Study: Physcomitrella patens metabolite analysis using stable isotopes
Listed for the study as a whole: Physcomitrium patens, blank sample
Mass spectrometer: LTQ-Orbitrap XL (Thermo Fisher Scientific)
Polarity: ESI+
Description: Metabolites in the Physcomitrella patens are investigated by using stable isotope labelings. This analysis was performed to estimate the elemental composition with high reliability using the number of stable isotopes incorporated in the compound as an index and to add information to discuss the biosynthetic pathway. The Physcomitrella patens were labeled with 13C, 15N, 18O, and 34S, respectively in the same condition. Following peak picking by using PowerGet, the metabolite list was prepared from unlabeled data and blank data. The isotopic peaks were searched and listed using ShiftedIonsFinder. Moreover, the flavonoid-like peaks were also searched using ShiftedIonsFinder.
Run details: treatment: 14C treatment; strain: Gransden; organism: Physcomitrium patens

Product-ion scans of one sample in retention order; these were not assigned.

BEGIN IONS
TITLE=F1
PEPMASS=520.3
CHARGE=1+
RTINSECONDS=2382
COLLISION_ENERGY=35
184.1 999
185.1 90
502.6 344
503.4 506
END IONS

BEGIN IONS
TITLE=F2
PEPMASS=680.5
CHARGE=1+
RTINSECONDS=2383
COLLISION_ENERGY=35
194.4 184
241.0 192
346.4 120
351.3 158
381.4 163
424.4 516
442.3 156
461.0 186
478.3 228
480.5 145
482.6 170
485.2 124
495.1 130
495.9 278
496.7 386
497.5 146
509.7 121
515.5 231
517.6 166
518.5 190
537.5 207
539.7 272
550.8 128
574.4 130
583.7 126
588.4 219
601.2 193
631.6 126
634.5 170
645.3 214
647.3 128
660.7 201
661.5 999
662.5 703
663.5 427
670.9 175
END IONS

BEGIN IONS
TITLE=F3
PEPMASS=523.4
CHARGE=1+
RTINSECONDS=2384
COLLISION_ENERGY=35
184.1 999
185.1 295
186.1 54
504.4 528
505.4 601
END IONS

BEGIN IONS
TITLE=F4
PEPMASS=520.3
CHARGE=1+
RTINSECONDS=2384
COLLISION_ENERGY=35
184.1 999
502.4 731
END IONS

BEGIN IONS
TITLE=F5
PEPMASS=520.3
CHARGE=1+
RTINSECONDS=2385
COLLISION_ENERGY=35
184.1 999
185.1 203
502.4 124
503.4 300
504.4 304
505.4 204
END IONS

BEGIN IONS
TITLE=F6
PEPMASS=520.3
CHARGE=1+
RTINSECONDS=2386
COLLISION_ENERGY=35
184.0 999
185.2 92
502.4 285
503.4 539
END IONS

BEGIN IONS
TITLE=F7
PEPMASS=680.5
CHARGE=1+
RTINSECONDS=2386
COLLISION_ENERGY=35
258.6 93
339.5 91
354.1 82
376.5 142
383.4 110
389.4 155
397.2 110
402.3 101
422.2 115
424.3 877
472.5 170
477.2 83
478.4 551
496.5 521
497.4 68
518.2 270
521.2 149
524.5 71
535.3 60
539.7 157
543.2 140
558.4 148
567.5 151
569.8 194
575.3 111
582.3 146
588.2 121
598.5 110
605.3 135
621.3 62
626.6 59
635.6 194
661.6 380
662.3 999
670.6 143
680.2 98
END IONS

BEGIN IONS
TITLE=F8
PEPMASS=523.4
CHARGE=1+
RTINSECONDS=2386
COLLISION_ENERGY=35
184.1 999
185.1 263
186.1 54
504.4 614
505.4 523
END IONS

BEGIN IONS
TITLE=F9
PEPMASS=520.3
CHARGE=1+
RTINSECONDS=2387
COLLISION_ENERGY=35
184.1 999
502.4 696
END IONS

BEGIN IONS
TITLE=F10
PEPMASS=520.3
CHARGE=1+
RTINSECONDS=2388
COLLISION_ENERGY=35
184.1 999
185.1 193
502.4 102
503.4 330
504.4 270
505.4 186
END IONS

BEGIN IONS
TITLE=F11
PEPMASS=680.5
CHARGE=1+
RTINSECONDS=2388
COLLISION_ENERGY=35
238.2 72
262.1 68
272.3 135
296.5 122
337.5 117
343.6 160
346.1 86
374.7 76
396.5 92
407.9 108
409.3 54
424.3 999
442.4 86
444.4 72
478.3 406
496.3 809
497.6 101
500.4 143
509.9 106
517.3 239
520.2 232
532.6 66
535.4 70
537.2 69
538.3 79
621.2 109
634.8 76
643.6 126
644.7 122
648.5 269
654.9 70
660.4 125
662.1 632
662.8 90
663.7 101
670.7 93
END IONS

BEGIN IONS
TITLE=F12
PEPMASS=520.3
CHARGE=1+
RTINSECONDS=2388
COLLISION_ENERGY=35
184.1 999
185.1 110
502.4 266
503.4 564
END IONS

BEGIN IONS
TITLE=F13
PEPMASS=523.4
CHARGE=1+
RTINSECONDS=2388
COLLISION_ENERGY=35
184.1 999
185.1 285
186.2 60
504.4 475
505.4 647
END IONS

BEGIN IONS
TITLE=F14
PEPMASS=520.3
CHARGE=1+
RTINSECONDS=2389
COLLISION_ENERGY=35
184.1 999
502.3 760
END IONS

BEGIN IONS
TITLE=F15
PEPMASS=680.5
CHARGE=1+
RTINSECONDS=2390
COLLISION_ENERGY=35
341.0 126
384.1 136
414.1 111
424.3 587
449.0 222
474.7 118
475.7 195
476.5 217
478.5 171
496.4 550
497.5 311
500.4 114
517.5 146
519.5 170
529.5 199
536.3 115
538.8 230
540.0 119
551.1 144
565.9 135
584.5 122
601.1 115
612.5 153
616.4 152
627.2 112
631.3 129
633.6 187
634.7 154
642.7 222
644.7 138
647.2 191
648.4 208
655.2 191
661.4 734
662.3 999
663.3 579
END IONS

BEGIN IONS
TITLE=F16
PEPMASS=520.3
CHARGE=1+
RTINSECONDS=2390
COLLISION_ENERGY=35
184.1 999
185.1 182
503.3 511
504.3 496
END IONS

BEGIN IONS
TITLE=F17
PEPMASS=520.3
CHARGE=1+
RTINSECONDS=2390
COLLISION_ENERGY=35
184.1 999
185.1 90
502.3 300
503.4 586
END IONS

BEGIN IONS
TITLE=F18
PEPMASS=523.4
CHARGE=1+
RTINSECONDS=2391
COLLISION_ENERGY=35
184.1 999
185.1 304
186.1 56
504.4 517
505.4 604
END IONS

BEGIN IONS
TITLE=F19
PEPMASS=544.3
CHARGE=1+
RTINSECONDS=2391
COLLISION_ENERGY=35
184.0 999
185.1 235
527.4 401
528.4 715
END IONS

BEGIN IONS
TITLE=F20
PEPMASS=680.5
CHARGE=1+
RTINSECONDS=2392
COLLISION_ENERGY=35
251.1 88
265.3 142
275.4 93
298.5 84
317.3 91
348.6 94
351.3 171
354.3 150
411.7 112
424.5 255
425.3 133
468.2 112
478.3 188
496.4 172
497.6 304
533.3 92
535.3 166
539.5 173
548.1 104
567.0 105
581.2 95
582.4 100
593.3 100
597.5 130
601.4 101
612.4 118
620.6 313
626.4 100
627.3 143
635.3 210
648.0 128
649.5 181
660.9 349
661.9 999
662.8 206
663.5 511
END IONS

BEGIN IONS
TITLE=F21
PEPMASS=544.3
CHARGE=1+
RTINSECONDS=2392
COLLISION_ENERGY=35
184.1 999
185.0 227
527.4 423
528.4 648
END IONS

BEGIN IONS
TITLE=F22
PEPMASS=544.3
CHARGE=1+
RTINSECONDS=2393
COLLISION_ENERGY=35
184.1 999
185.0 161
526.5 262
527.4 762
END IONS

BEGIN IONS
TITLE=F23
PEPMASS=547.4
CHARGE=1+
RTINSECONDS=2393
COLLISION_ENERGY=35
184.1 999
185.1 318
186.1 70
528.5 283
529.4 947
END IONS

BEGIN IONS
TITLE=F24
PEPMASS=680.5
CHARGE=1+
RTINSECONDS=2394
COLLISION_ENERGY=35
241.0 135
277.3 171
278.2 97
318.2 131
340.2 84
389.4 167
422.4 107
424.4 438
446.3 113
477.7 99
478.5 271
482.5 162
490.5 85
496.5 436
497.5 96
498.5 118
516.9 88
517.7 181
518.4 124
520.5 116
522.3 158
533.8 96
535.4 129
539.6 260
580.9 107
598.5 168
617.5 106
622.7 198
643.2 125
644.4 189
648.3 155
661.3 546
662.3 999
663.4 243
667.2 105
670.3 163
END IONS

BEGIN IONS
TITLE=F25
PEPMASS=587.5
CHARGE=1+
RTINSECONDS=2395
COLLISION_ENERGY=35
309.3 51
311.2 56
335.4 49
337.3 48
463.3 51
475.5 71
477.5 126
489.4 113
495.4 295
503.3 93
513.5 150
517.5 69
531.5 59
551.5 55
569.4 999
END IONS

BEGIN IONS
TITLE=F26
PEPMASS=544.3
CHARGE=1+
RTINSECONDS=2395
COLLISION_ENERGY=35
184.1 999
185.0 168
527.3 958
END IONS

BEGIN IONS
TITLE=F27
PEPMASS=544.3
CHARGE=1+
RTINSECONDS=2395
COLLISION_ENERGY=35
184.1 927
185.1 251
186.1 42
528.2 999
END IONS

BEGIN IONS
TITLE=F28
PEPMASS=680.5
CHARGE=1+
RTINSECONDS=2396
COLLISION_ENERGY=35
241.4 213
333.3 162
339.4 193
351.2 751
400.2 171
402.2 243
407.5 248
424.4 290
425.3 572
433.5 261
452.9 207
460.5 159
470.3 250
478.3 197
479.3 261
483.4 179
485.0 270
491.2 178
496.4 991
497.4 885
500.5 162
509.6 303
518.5 279
538.1 261
540.5 322
541.4 215
557.6 225
565.4 190
568.5 165
607.8 168
635.2 208
640.4 153
663.1 999
663.8 633
665.1 189
672.0 615
END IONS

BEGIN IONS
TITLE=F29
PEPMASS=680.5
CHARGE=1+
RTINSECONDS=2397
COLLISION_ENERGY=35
265.1 113
277.0 78
278.4 135
360.4 69
371.3 91
375.8 89
418.4 74
424.3 383
453.5 115
478.7 130
496.3 215
497.4 119
509.1 75
517.3 128
518.6 216
539.4 85
557.4 85
587.3 98
595.3 69
597.7 141
599.0 152
608.4 84
616.6 93
621.4 92
627.8 70
635.4 73
643.2 140
644.4 154
650.0 76
655.8 73
661.2 999
662.0 389
662.9 439
663.6 223
670.3 160
671.4 121
END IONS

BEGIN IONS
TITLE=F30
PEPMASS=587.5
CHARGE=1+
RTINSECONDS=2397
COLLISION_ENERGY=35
309.3 47
311.4 42
335.4 41
397.4 41
475.4 93
477.4 117
489.4 107
495.5 301
503.4 100
513.4 140
517.5 46
531.6 45
551.5 41
569.4 999
END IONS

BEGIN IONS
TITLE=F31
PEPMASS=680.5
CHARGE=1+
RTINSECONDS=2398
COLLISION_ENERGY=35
254.1 71
265.1 88
278.2 70
307.2 93
369.4 114
382.2 76
388.2 70
400.5 95
424.1 184
425.3 171
442.4 104
443.3 92
445.6 73
456.7 71
478.5 142
479.3 341
496.4 282
497.5 140
500.4 107
501.4 74
507.7 99
520.3 76
522.0 71
539.4 81
540.4 121
577.4 127
599.5 157
621.6 104
633.4 111
637.3 69
647.1 91
649.2 145
662.4 190
663.3 999
664.0 104
666.1 90
END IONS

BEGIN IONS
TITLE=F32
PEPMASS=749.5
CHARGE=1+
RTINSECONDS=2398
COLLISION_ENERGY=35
479.4 43
489.2 40
572.4 93
573.3 115
577.5 73
587.4 999
589.3 66
590.3 123
597.5 88
599.6 70
602.3 42
607.6 130
608.4 85
617.1 52
639.5 53
671.6 43
685.6 41
687.3 45
695.5 207
704.0 60
704.8 66
705.5 73
713.3 260
730.6 228
731.3 990
739.8 78
END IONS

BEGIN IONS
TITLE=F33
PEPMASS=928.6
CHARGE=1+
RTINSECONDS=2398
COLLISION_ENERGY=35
569.5 131
587.0 95
587.6 999
731.2 72
869.4 42
909.4 43
END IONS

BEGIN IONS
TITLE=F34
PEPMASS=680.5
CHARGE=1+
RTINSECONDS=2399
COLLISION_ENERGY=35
332.3 179
361.9 97
424.4 435
425.5 215
442.4 312
478.4 125
496.3 316
501.2 94
515.3 115
516.5 167
518.4 347
519.8 191
531.3 105
537.3 230
539.5 246
562.3 173
581.7 102
588.4 136
589.4 157
596.2 184
603.5 169
606.7 148
608.7 163
626.4 196
627.6 137
638.8 100
643.9 286
645.0 170
646.8 93
647.6 106
648.3 103
660.6 519
661.4 896
662.3 999
663.3 666
669.6 119
END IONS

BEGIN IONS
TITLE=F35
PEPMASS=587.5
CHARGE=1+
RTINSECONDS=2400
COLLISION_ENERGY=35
309.3 42
335.3 45
463.4 41
475.5 88
477.4 132
489.4 131
495.4 332
503.4 92
513.4 154
517.4 49
531.5 67
551.5 54
569.4 999
END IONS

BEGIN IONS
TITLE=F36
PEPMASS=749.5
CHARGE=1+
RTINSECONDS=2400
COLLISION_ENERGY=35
309.3 42
453.2 49
572.6 72
585.3 63
587.5 877
590.1 50
607.5 100
608.4 175
611.3 51
629.5 42
671.3 57
677.5 57
695.4 71
706.3 41
712.9 82
713.6 103
730.2 106
731.3 999
END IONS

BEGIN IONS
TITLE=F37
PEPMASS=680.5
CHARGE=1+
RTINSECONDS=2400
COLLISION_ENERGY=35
221.2 65
222.4 113
278.1 83
283.6 70
351.1 122
369.3 148
407.4 109
408.0 101
424.3 262
425.2 177
427.6 89
439.0 88
443.2 86
486.4 68
496.5 175
497.4 98
498.3 68
499.3 83
507.6 66
517.5 79
519.5 312
520.7 82
523.5 86
539.5 88
571.3 74
582.6 74
589.4 230
599.8 111
609.6 143
621.2 103
622.5 157
645.6 151
649.4 155
663.3 999
664.3 76
671.9 171
END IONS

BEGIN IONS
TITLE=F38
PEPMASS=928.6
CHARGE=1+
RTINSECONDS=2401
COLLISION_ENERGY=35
335.4 65
569.5 179
587.5 999
731.3 53
910.5 64
END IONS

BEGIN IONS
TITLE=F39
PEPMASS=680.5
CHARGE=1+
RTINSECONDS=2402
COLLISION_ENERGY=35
228.3 86
378.3 99
396.1 115
424.3 344
445.4 86
478.4 265
480.5 123
482.7 94
494.5 138
496.4 438
498.0 379
515.1 101
516.3 319
517.4 364
518.3 515
519.3 118
520.7 87
523.3 97
530.8 100
539.9 144
562.5 94
572.4 102
575.4 100
598.4 97
617.1 106
619.7 130
631.7 187
634.3 230
636.4 100
643.1 315
644.9 176
647.3 113
660.7 198
661.4 999
662.3 963
663.3 450
END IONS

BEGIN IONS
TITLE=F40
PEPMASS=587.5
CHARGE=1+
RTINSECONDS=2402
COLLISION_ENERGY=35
309.3 50
335.3 55
337.4 41
461.3 42
475.4 68
477.5 122
489.4 126
495.4 304
503.4 93
513.4 121
517.4 56
531.3 54
551.4 48
569.4 999
END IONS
